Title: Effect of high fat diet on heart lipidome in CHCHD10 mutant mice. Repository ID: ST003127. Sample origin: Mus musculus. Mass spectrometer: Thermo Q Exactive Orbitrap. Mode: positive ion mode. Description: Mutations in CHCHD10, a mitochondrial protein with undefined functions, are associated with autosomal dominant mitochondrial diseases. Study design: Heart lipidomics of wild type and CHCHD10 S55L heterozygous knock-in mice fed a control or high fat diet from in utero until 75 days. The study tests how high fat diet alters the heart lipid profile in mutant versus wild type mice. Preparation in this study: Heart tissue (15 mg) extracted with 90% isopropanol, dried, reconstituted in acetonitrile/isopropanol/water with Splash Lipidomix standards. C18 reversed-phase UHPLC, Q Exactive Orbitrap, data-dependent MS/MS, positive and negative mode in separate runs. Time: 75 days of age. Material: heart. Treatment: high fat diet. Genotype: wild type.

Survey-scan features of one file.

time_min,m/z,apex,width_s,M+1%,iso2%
25.14,638.5714,4.0e5,10,-,-
25.14,796.7375,3.8e5,17,-,-
25.14,870.7539,3.6e5,13,76,-
25.14,636.5557,3.5e5,5,-,-
25.16,563.5395,7.2e6,8,40,-
25.16,990.8856,4.4e6,10,84,-
25.16,867.7768,3.9e6,8,50,20
25.16,841.7611,2.2e6,7,65,16
25.16,893.7922,1.9e6,10,48,-
25.16,996.8903,1.8e6,17,63,-
25.16,1028.9567,1.7e6,11,67,-
25.16,989.8488,1.5e6,11,-,-
25.16,591.5710,1.5e6,11,42,-
25.16,819.7769,1.2e6,7,57,-
25.16,1022.9051,7.6e5,14,79,-
25.16,919.8887,5.6e5,6,-,-
25.16,872.8136,5.4e5,8,27,-
25.16,995.8386,4.9e5,7,64,-
25.16,1054.9713,3.8e5,16,96,-
25.18,963.8327,5.7e6,11,-,-
25.18,537.5235,3.0e6,7,33,8
25.18,1042.9715,1.9e6,11,75,34
25.18,565.5550,1.3e6,12,-,-
25.18,1016.8992,9.8e5,10,98,-
25.18,979.8067,8.8e5,11,66,32
25.18,1022.7957,8.4e5,10,59,-
25.18,920.8999,7.5e5,7,57,-
25.18,871.8121,5.5e5,10,-,-
25.18,1048.8113,4.3e5,7,-,-
25.20,810.7901,2.9e6,7,59,19
25.20,1002.9412,2.6e6,10,71,34
25.20,953.7913,1.7e6,10,72,31
25.20,633.5810,1.2e6,8,45,-
25.20,834.6003,9.5e5,23,49,-
25.20,631.5659,8.1e5,8,52,-
25.20,786.5999,7.7e5,16,67,-
25.20,768.5534,6.8e5,35,51,-
25.20,811.6031,6.6e5,16,-,-
25.20,788.6149,5.6e5,28,-,-
25.20,806.5687,5.2e5,7,-,-
25.20,659.5967,4.8e5,11,-,-
25.20,776.5579,4.7e5,7,-,-
25.20,815.7446,4.5e5,7,63,-
25.20,782.5684,4.3e5,13,57,-
25.20,1069.9906,4.1e5,13,-,-
25.20,793.5569,3.9e5,33,-,-
25.20,794.5664,3.7e5,17,-,-
25.20,633.5318,3.5e5,113,-,-
25.22,1016.9555,3.8e6,11,72,29
25.22,990.9400,3.5e6,8,73,24
25.22,605.5501,2.4e6,10,-,-
25.22,976.9245,2.4e6,10,65,20
25.22,969.8225,9.7e5,12,70,-
25.22,566.5584,8.1e5,7,-,-
25.22,996.7817,7.5e5,8,54,-
25.22,663.9490,5.2e5,138,-,-
25.24,927.7758,1.3e6,8,61,21
25.24,949.8971,1.2e6,13,62,-
25.24,607.5653,9.5e5,8,54,-
25.24,818.7956,9.1e5,10,41,-
25.24,926.8541,3.8e5,6,-,-
25.26,885.7871,1.8e6,8,62,26
25.26,964.9224,7.4e5,8,76,-
25.26,737.0579,6.7e5,147,58,36
25.26,792.7799,5.9e5,7,58,-
25.26,844.8116,5.1e5,11,71,-
25.26,750.5593,4.8e5,144,-,-
25.26,515.4245,4.8e5,11,32,-
25.26,836.6134,3.8e5,23,-,-
25.28,914.8507,5.9e6,23,70,-
25.28,992.8991,3.6e6,13,76,-
25.28,876.8356,4.1e5,11,49,-
25.28,1062.9367,3.9e5,17,74,-
25.28,906.7688,3.7e5,6,-,-
25.28,897.8257,3.6e5,11,-,-
25.30,1010.9056,4.2e6,29,72,-
25.30,1127.0607,2.1e6,8,79,39
25.30,1036.9233,2.0e6,13,66,-
25.30,998.9070,1.4e6,13,83,-
25.30,919.8077,1.1e6,11,37,-
25.30,664.4571,6.0e5,144,-,-
25.30,997.8524,4.5e5,23,-,-
25.32,972.8932,6.0e6,11,74,-
25.32,850.8219,4.8e5,8,53,-
25.32,1015.8645,4.2e5,13,-,-
25.32,870.8271,3.6e5,14,58,-
25.32,950.8611,3.5e5,12,-,-
25.34,971.8381,1.5e6,8,61,-
25.34,977.8486,6.1e5,11,-,-
25.34,1183.0564,4.5e5,11,84,-
25.34,933.7902,3.5e5,19,-,-
25.36,920.8633,6.1e6,10,66,34
25.36,945.8229,1.6e6,10,64,-
25.38,675.6776,1.4e6,7,61,13
25.38,680.6331,8.5e5,7,48,-
25.38,1026.9919,5.5e5,6,79,-
25.38,660.9529,3.8e5,136,-,-
25.40,858.8270,2.5e6,10,59,22
25.40,894.8480,1.6e6,13,65,55
25.40,662.9482,8.4e5,146,-,-
